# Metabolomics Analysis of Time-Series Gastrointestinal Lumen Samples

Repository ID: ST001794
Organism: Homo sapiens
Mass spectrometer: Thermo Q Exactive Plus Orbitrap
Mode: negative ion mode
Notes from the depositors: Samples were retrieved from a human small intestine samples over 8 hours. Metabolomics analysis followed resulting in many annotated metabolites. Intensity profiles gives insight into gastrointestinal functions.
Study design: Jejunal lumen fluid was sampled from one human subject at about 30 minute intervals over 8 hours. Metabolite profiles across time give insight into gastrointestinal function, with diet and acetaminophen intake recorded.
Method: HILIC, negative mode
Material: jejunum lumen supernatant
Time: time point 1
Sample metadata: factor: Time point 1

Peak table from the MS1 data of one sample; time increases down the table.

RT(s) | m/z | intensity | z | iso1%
275 | 307.6759 | 1.1e5 | - | -
275 | 165.8532 | 8.7e4 | - | -
275 | 305.7638 | 8.7e4 | - | -
275 | 181.8406 | 6.5e4 | - | -
275 | 293.7376 | 6.5e4 | - | -
275 | 146.9046 | 5.8e4 | - | -
275 | 99.0070 | 3.3e5 | - | -
275 | 129.0175 | 3.0e5 | - | -
275 | 167.0445 | 7.1e4 | - | -
275 | 148.9025 | 5.6e4 | - | -
275 | 260.7666 | 5.4e4 | - | -
275 | 140.9843 | 9.2e4 | - | -
275 | 343.8785 | 5.5e4 | - | -
276 | 224.8476 | 6.2e4 | - | -
276 | 135.0088 | 5.6e4 | - | -
277 | 116.0237 | 1.3e5 | - | -
277 | 405.7796 | 1.1e5 | - | -
277 | 485.7057 | 1.0e5 | - | -
277 | 487.7035 | 1.0e5 | - | -
277 | 67.7358 | 7.5e4 | - | -
277 | 141.0189 | 5.3e4 | - | -
277 | 289.7012 | 1.0e5 | - | -
277 | 439.7586 | 7.7e4 | - | -
277 | 68.2352 | 7.6e4 | - | -
277 | 285.7064 | 3.2e5 | - | -
277 | 287.7039 | 2.7e5 | - | -
277 | 441.7561 | 1.3e5 | - | -
277 | 283.7087 | 1.3e5 | - | -
277 | 361.8303 | 1.2e5 | - | -
277 | 443.7537 | 8.3e4 | - | -
278 | 116.9268 | 4.7e5 | - | -
278 | 397.8066 | 1.1e5 | - | -
278 | 136.8758 | 1.0e5 | - | -
278 | 359.8327 | 9.6e4 | - | -
278 | 395.8089 | 7.4e4 | - | -
278 | 165.8928 | 5.9e4 | - | -
278 | 206.7876 | 3.1e5 | - | -
278 | 257.7324 | 2.9e5 | - | -
278 | 259.7302 | 2.9e5 | - | -
278 | 241.7566 | 2.1e5 | - | -
278 | 204.7900 | 1.8e5 | - | -
278 | 243.7539 | 1.5e5 | - | -
278 | 239.7590 | 1.3e5 | - | -
278 | 208.7848 | 1.2e5 | - | -
278 | 261.7280 | 1.2e5 | - | -
278 | 255.7345 | 1.2e5 | - | -
278 | 138.8736 | 1.1e5 | - | -
278 | 163.8952 | 7.8e4 | - | -
278 | 233.8069 | 7.5e4 | - | -
278 | 367.0016 | 6.1e4 | - | -
278 | 231.8091 | 5.3e4 | - | -
279 | 140.9842 | 9.3e4 | - | -
279 | 144.0002 | 7.8e4 | - | -
279 | 185.0552 | 6.3e4 | - | -
279 | 115.9190 | 3.6e5 | - | -
279 | 71.0122 | 3.2e5 | - | -
279 | 83.0122 | 1.5e5 | - | -
280 | 178.8136 | 5.2e5 | - | -
280 | 112.9852 | 5.1e5 | 1 | 6
280 | 112.9839 | 4.9e5 | 1 | 6
280 | 176.8157 | 3.5e5 | - | -
280 | 180.8113 | 2.2e5 | - | -
280 | 315.8830 | 1.2e5 | - | -
280 | 290.9433 | 8.8e4 | - | -
280 | 227.0549 | 6.4e4 | - | -
280 | 217.0147 | 1.1e5 | - | -
280 | 317.8801 | 8.6e4 | - | -
280 | 135.0088 | 7.1e4 | - | -
280 | 240.9952 | 6.1e4 | - | -
280 | 132.8661 | 4.0e5 | - | -
280 | 213.7825 | 1.9e5 | - | -
280 | 287.0760 | 1.5e5 | 1 | 13
280 | 211.7848 | 1.1e5 | - | -
281 | 116.9268 | 5.2e5 | - | -
281 | 191.0181 | 4.5e5 | 1 | 8
281 | 347.0240 | 3.1e5 | - | -
281 | 237.0241 | 1.9e5 | 1 | 11
281 | 145.0125 | 1.8e5 | 1 | 5
281 | 215.7800 | 1.3e5 | - | -
281 | 365.0345 | 1.2e5 | 1 | 15
281 | 147.0282 | 6.5e4 | - | -
281 | 219.0134 | 2.3e5 | - | -
281 | 65.0129 | 2.1e5 | - | -
281 | 101.0227 | 1.1e5 | - | -
281 | 236.0034 | 1.4e5 | 1 | 6
281 | 160.9338 | 1.4e5 | - | -
281 | 351.8597 | 1.1e5 | - | -
282 | 140.9843 | 1.1e5 | - | -
282 | 199.0041 | 6.0e4 | - | -
282 | 115.9190 | 3.5e5 | - | -
282 | 71.0122 | 3.2e5 | - | -
282 | 83.0122 | 1.9e5 | - | -
282 | 166.9945 | 8.1e4 | - | -
282 | 334.0848 | 7.2e4 | - | -
282 | 130.0210 | 6.5e4 | - | -
282 | 331.9462 | 6.4e4 | - | -
282 | 262.9039 | 6.1e4 | - | -
282 | 280.9144 | 5.4e4 | - | -
282 | 223.0809 | 5.3e4 | - | -
282 | 85.0278 | 3.0e5 | 1 | 5
282 | 102.9471 | 1.5e5 | - | -
282 | 216.0498 | 1.0e5 | - | -
282 | 225.0867 | 7.7e4 | - | -
282 | 175.0232 | 6.1e4 | - | -
283 | 71.0122 | 3.3e5 | 1 | 4
283 | 119.9453 | 5.2e4 | - | -
283 | 199.8034 | 1.3e5 | - | -
283 | 257.8180 | 1.3e5 | - | -
283 | 189.8564 | 8.1e4 | - | -
283 | 171.0395 | 5.7e4 | - | -
283 | 259.8150 | 5.2e4 | - | -
284 | 229.9955 | 1.4e5 | - | -
284 | 115.0191 | 1.1e5 | - | -
284 | 165.0176 | 9.8e4 | - | -
284 | 227.9984 | 4.4e5 | - | -
284 | 162.8374 | 3.5e5 | - | -
284 | 197.8064 | 3.1e5 | - | -
284 | 195.8093 | 2.4e5 | - | -
284 | 169.8323 | 2.3e5 | - | -
284 | 167.8350 | 2.1e5 | - | -
284 | 102.9471 | 1.6e5 | - | -
284 | 83.0122 | 1.5e5 | - | -
284 | 255.8209 | 1.2e5 | - | -
284 | 187.8594 | 1.2e5 | - | -
284 | 353.8567 | 1.0e5 | - | -
284 | 164.8344 | 1.0e5 | - | -
284 | 92.9262 | 7.2e4 | - | -
284 | 115.9190 | 3.0e5 | - | -
284 | 171.8299 | 1.2e5 | - | -
285 | 65.0129 | 2.7e5 | - | -
286 | 168.9222 | 5.5e4 | - | -
286 | 164.9269 | 3.2e5 | 1 | 4
286 | 130.9658 | 1.0e5 | - | -
286 | 71.0122 | 2.7e5 | - | -
287 | 115.0191 | 1.4e5 | - | -
288 | 305.0113 | 1.4e5 | - | -
288 | 117.0174 | 7.9e4 | - | -
288 | 210.9813 | 6.5e4 | - | -
288 | 208.9844 | 2.2e5 | - | -
288 | 281.0501 | 4.0e5 | 1 | 12
288 | 263.0397 | 1.6e5 | - | -
288 | 87.0071 | 1.3e5 | - | -
289 | 65.0129 | 2.1e5 | - | -
289 | 71.0122 | 2.5e5 | - | -
290 | 84.0074 | 1.2e5 | - | -
290 | 85.0027 | 8.4e4 | - | -
290 | 116.9270 | 3.9e5 | - | -
290 | 65.0129 | 2.0e5 | - | -
290 | 112.9846 | 5.0e5 | - | -
290 | 140.9843 | 1.1e5 | - | -
290 | 105.0160 | 6.8e4 | - | -
291 | 448.3050 | 1.6e5 | - | -
291 | 245.0420 | 1.1e5 | 1 | 10
292 | 231.9439 | 5.5e4 | - | -
292 | 177.0389 | 2.4e5 | 1 | 7
292 | 130.0492 | 1.3e5 | - | -
292 | 111.0071 | 4.7e5 | - | -
292 | 159.0285 | 5.3e4 | - | -
293 | 197.8064 | 2.2e5 | - | -
293 | 199.8035 | 9.3e4 | - | -
293 | 171.8299 | 8.0e4 | - | -
293 | 255.8210 | 7.0e4 | - | -
293 | 477.1230 | 5.9e4 | - | -
293 | 116.9269 | 4.4e5 | - | -
293 | 169.8323 | 1.6e5 | - | -
293 | 257.8180 | 6.1e4 | - | -
294 | 116.9268 | 4.6e5 | - | -
294 | 167.8351 | 1.5e5 | - | -
294 | 118.0393 | 5.6e4 | - | -
295 | 160.8403 | 5.1e5 | - | -
296 | 111.0071 | 4.1e5 | - | -
296 | 195.8093 | 1.7e5 | - | -
296 | 171.9453 | 9.5e4 | - | -
296 | 362.8740 | 6.8e4 | 1 | 33
296 | 116.9269 | 4.2e5 | - | -
297 | 100.9319 | 5.3e5 | - | -
297 | 116.9268 | 4.4e5 | - | -
297 | 146.9369 | 4.8e5 | - | -
298 | 105.0155 | 9.4e4 | - | -
298 | 335.0970 | 4.2e5 | 1 | 15
298 | 325.0680 | 1.4e5 | 1 | 18
298 | 289.0917 | 1.6e5 | 1 | 13
298 | 111.0071 | 3.6e5 | - | -
298 | 115.9192 | 2.1e5 | - | -
299 | 146.9369 | 5.0e5 | - | -
300 | 116.9268 | 4.4e5 | - | -
300 | 138.8584 | 5.8e4 | - | -
300 | 227.0550 | 5.2e4 | - | -
300 | 229.0471 | 2.0e5 | 1 | 9
300 | 140.9844 | 1.0e5 | - | -
300 | 333.0813 | 5.0e5 | 1 | 17
300 | 323.0525 | 3.5e5 | 1 | 13
300 | 287.0760 | 1.5e5 | - | -
300 | 350.0714 | 5.9e4 | - | -
300 | 377.1073 | 5.9e4 | - | -
300 | 111.0071 | 4.2e5 | - | -
301 | 112.9841 | 5.2e5 | - | -
301 | 194.9955 | 5.3e4 | - | -
302 | 111.0071 | 4.6e5 | - | -
302 | 102.9471 | 2.0e5 | - | -
302 | 160.8403 | 5.3e5 | - | -
302 | 146.9369 | 5.1e5 | - | -
302 | 108.9339 | 5.1e4 | - | -
302 | 145.0125 | 8.7e4 | - | -
303 | 98.9051 | 1.0e5 | - | -
304 | 181.0702 | 1.8e5 | 1 | 6
304 | 89.0035 | 1.0e5 | - | -
305 | 245.0420 | 1.1e5 | - | -
305 | 140.9843 | 1.1e5 | - | -
305 | 209.0652 | 6.3e4 | - | -
305 | 90.9319 | 5.6e4 | - | -
305 | 85.0027 | 6.7e4 | - | -
306 | 162.8374 | 5.0e5 | - | -
306 | 243.0609 | 3.8e5 | 1 | 9
306 | 279.0377 | 2.2e5 | 1 | 12
306 | 135.0295 | 3.2e5 | 1 | 6
306 | 289.0665 | 1.4e5 | 1 | 11
306 | 129.0540 | 5.1e4 | - | -
306 | 100.9319 | 4.0e5 | - | -
307 | 135.0089 | 9.2e4 | - | -
307 | 65.0129 | 2.6e5 | - | -
307 | 112.0499 | 2.2e5 | - | -
308 | 250.0556 | 1.3e5 | 1 | 25
308 | 84.0074 | 1.2e5 | - | -
308 | 61.9867 | 4.2e5 | - | -
308 | 240.0267 | 2.1e5 | 1 | 10
308 | 204.0499 | 1.6e5 | 1 | 11
308 | 140.9842 | 8.9e4 | - | -
308 | 312.0937 | 8.1e4 | - | -
308 | 102.9319 | 6.5e4 | - | -
308 | 114.0227 | 5.2e4 | - | -
308 | 112.0499 | 2.1e5 | - | -
308 | 258.0243 | 1.2e5 | 1 | 12
308 | 276.0348 | 2.1e5 | - | -
308 | 112.9839 | 4.8e5 | - | -
308 | 61.9867 | 4.3e5 | - | -
308 | 107.0112 | 5.5e4 | - | -
309 | 84.0074 | 1.1e5 | - | -
309 | 146.9369 | 5.3e5 | - | -
309 | 100.9319 | 3.4e5 | - | -
309 | 85.0278 | 1.2e5 | - | -
310 | 71.0122 | 1.2e5 | - | -
311 | 61.9867 | 4.1e5 | - | -
311 | 129.0176 | 3.4e5 | - | -
312 | 100.9319 | 3.0e5 | - | -
312 | 140.9844 | 1.1e5 | - | -
312 | 175.0232 | 8.7e4 | - | -
312 | 111.0071 | 2.3e5 | - | -
313 | 71.0122 | 9.9e4 | - | -
313 | 201.0251 | 5.7e4 | - | -
314 | 187.8594 | 1.4e5 | - | -
314 | 146.9369 | 5.1e5 | - | -
314 | 61.9867 | 4.0e5 | - | -
315 | 250.0015 | 1.0e5 | - | -
315 | 206.9955 | 2.6e5 | - | -
316 | 100.9321 | 2.6e5 | - | -
316 | 188.9476 | 7.8e4 | - | -
316 | 129.0178 | 2.4e5 | - | -
317 | 229.0471 | 1.5e5 | 1 | 8
317 | 98.9051 | 1.0e5 | - | -
317 | 61.9868 | 3.8e5 | - | -
317 | 116.9268 | 3.8e5 | - | -
317 | 239.0760 | 3.3e5 | 1 | 10
317 | 189.8564 | 8.6e4 | - | -
318 | 146.9369 | 5.2e5 | - | -
318 | 371.0371 | 8.4e4 | - | -
318 | 335.0607 | 1.7e5 | 1 | 13
318 | 140.9844 | 1.1e5 | - | -
319 | 146.9369 | 5.2e5 | - | -
319 | 99.0071 | 2.9e5 | - | -
319 | 65.0129 | 2.3e5 | - | -
319 | 426.2149 | 1.0e5 | 1 | 21
319 | 100.9319 | 2.5e5 | - | -
320 | 243.0265 | 8.1e4 | - | -
320 | 111.0071 | 1.7e5 | - | -
320 | 241.1181 | 1.1e5 | 1 | 10
321 | 129.0176 | 2.7e5 | - | -
321 | 148.9171 | 5.8e4 | - | -
321 | 157.0102 | 9.6e4 | - | -
321 | 203.1584 | 4.6e5 | 1 | 7
321 | 142.9969 | 3.0e5 | - | -
322 | 61.9867 | 3.1e5 | - | -
322 | 140.9844 | 1.1e5 | - | -
322 | 112.9840 | 5.4e5 | - | -
322 | 194.1019 | 4.9e5 | 1 | 8
322 | 192.9273 | 1.1e5 | - | -
322 | 138.9859 | 9.3e4 | - | -
322 | 100.9319 | 2.5e5 | - | -
322 | 477.1231 | 1.7e5 | 1 | 24
323 | 129.0176 | 2.3e5 | - | -
323 | 111.0071 | 1.5e5 | - | -
323 | 146.9217 | 1.3e5 | 1 | 7
323 | 112.9864 | 9.5e4 | - | -
323 | 138.9859 | 8.7e4 | - | -
323 | 146.9369 | 5.3e5 | - | -
324 | 135.0089 | 6.6e4 | - | -
325 | 87.0071 | 3.3e5 | - | -
325 | 140.9842 | 1.1e5 | - | -
325 | 61.9867 | 3.8e5 | - | -
325 | 100.9321 | 2.1e5 | - | -
326 | 196.0892 | 2.2e5 | 1 | 19
326 | 241.0916 | 4.0e5 | 1 | 10
326 | 114.0180 | 8.9e4 | - | -
326 | 204.0499 | 8.4e4 | - | -
326 | 285.1179 | 8.1e4 | 1 | 14
326 | 221.0825 | 8.0e4 | - | -
326 | 138.8584 | 7.5e4 | - | -
326 | 250.0557 | 5.5e4 | - | -
326 | 135.0088 | 5.4e4 | - | -
327 | 112.9840 | 4.8e5 | - | -
327 | 61.9867 | 4.1e5 | - | -
327 | 240.0268 | 2.6e5 | 1 | 9
327 | 99.0071 | 2.2e5 | - | -
327 | 129.0176 | 2.1e5 | - | -
328 | 115.9190 | 1.0e5 | 1 | 8
328 | 255.1074 | 6.5e4 | - | -
328 | 102.9319 | 5.3e4 | - | -
329 | 191.0717 | 9.5e4 | - | -
329 | 135.0089 | 5.7e4 | - | -
329 | 475.2907 | 8.6e4 | 1 | 31
329 | 554.3443 | 5.6e4 | - | -
329 | 99.0071 | 2.0e5 | - | -
330 | 61.9867 | 3.9e5 | - | -
330 | 116.9268 | 3.7e5 | - | -
330 | 129.0176 | 1.6e5 | - | -
330 | 112.9840 | 4.8e5 | - | -
330 | 239.0760 | 3.5e5 | 1 | 9
330 | 178.9188 | 7.6e4 | - | -
331 | 229.0471 | 1.4e5 | 1 | 9
331 | 61.9867 | 3.7e5 | - | -
332 | 498.2877 | 3.1e5 | 1 | 28
332 | 189.8565 | 1.0e5 | - | -
332 | 102.9551 | 8.6e4 | - | -
333 | 146.9369 | 5.2e5 | - | -
333 | 87.0071 | 1.4e5 | - | -
333 | 115.9190 | 1.2e5 | - | -
333 | 136.9081 | 8.2e4 | - | -
333 | 99.0071 | 1.8e5 | - | -
333 | 187.8595 | 1.6e5 | - | -
333 | 129.0176 | 1.5e5 | - | -
333 | 376.2226 | 9.3e4 | 1 | 19
333 | 102.9319 | 5.5e4 | - | -
334 | 146.9369 | 5.2e5 | - | -
334 | 98.9052 | 1.0e5 | - | -
335 | 126.8793 | 1.0e5 | - | -
335 | 287.0528 | 2.6e5 | - | -
335 | 99.0071 | 1.7e5 | - | -
335 | 544.3157 | 7.4e4 | 1 | 29
335 | 115.0191 | 8.4e4 | - | -
336 | 115.9190 | 1.1e5 | - | -
336 | 135.0089 | 5.3e4 | - | -
336 | 289.0497 | 8.6e4 | - | -
336 | 392.2307 | 6.4e4 | 1 | 22
337 | 356.2541 | 4.7e5 | 1 | 21
337 | 61.9868 | 3.5e5 | - | -
337 | 248.0789 | 6.8e4 | 2 | 29
337 | 102.9551 | 6.8e4 | - | -
338 | 65.0129 | 2.3e5 | - | -
338 | 159.0283 | 6.0e4 | - | -
338 | 223.0446 | 4.2e5 | 1 | 8
338 | 116.9268 | 3.5e5 | - | -
338 | 129.0176 | 3.4e5 | 1 | 6
338 | 136.8613 | 4.3e5 | - | -
338 | 177.0389 | 2.7e5 | 1 | 7
338 | 267.0711 | 7.0e4 | 1 | 7
339 | 115.0132 | 1.1e5 | - | -
339 | 102.9551 | 7.9e4 | - | -
339 | 61.9868 | 3.5e5 | - | -
339 | 116.9268 | 3.4e5 | - | -
339 | 159.0031 | 9.5e4 | - | -
339 | 140.9925 | 8.3e4 | - | -
340 | 129.0177 | 2.5e5 | - | -
340 | 512.3433 | 8.5e4 | 1 | 24
340 | 257.8181 | 7.9e4 | - | -
340 | 136.8929 | 5.1e4 | - | -
341 | 138.8585 | 7.3e4 | - | -
341 | 356.2541 | 3.2e5 | 1 | 20
341 | 197.8065 | 2.0e5 | - | -
341 | 195.8094 | 1.5e5 | - | -
341 | 199.8035 | 9.3e4 | - | -
341 | 255.8210 | 8.3e4 | - | -
342 | 189.9301 | 7.7e4 | - | -
342 | 140.9844 | 1.3e5 | - | -
342 | 112.9840 | 4.7e5 | - | -
342 | 61.9868 | 3.5e5 | - | -
342 | 115.9190 | 1.0e5 | - | -
342 | 177.0614 | 5.7e4 | - | -
343 | 102.9551 | 9.2e4 | - | -
343 | 61.9868 | 3.6e5 | - | -
344 | 477.1232 | 5.9e4 | - | -
345 | 87.0071 | 1.1e5 | - | -
345 | 102.9551 | 9.8e4 | - | -
345 | 140.9843 | 1.2e5 | - | -
345 | 297.1178 | 1.0e5 | 1 | 14
345 | 287.0891 | 7.5e4 | - | -
346 | 129.0176 | 3.0e5 | 1 | 5
346 | 146.9369 | 5.3e5 | - | -
346 | 151.0245 | 5.3e5 | 1 | 5
346 | 464.2763 | 1.1e5 | 1 | 24
347 | 277.1546 | 2.5e5 | 1 | 15
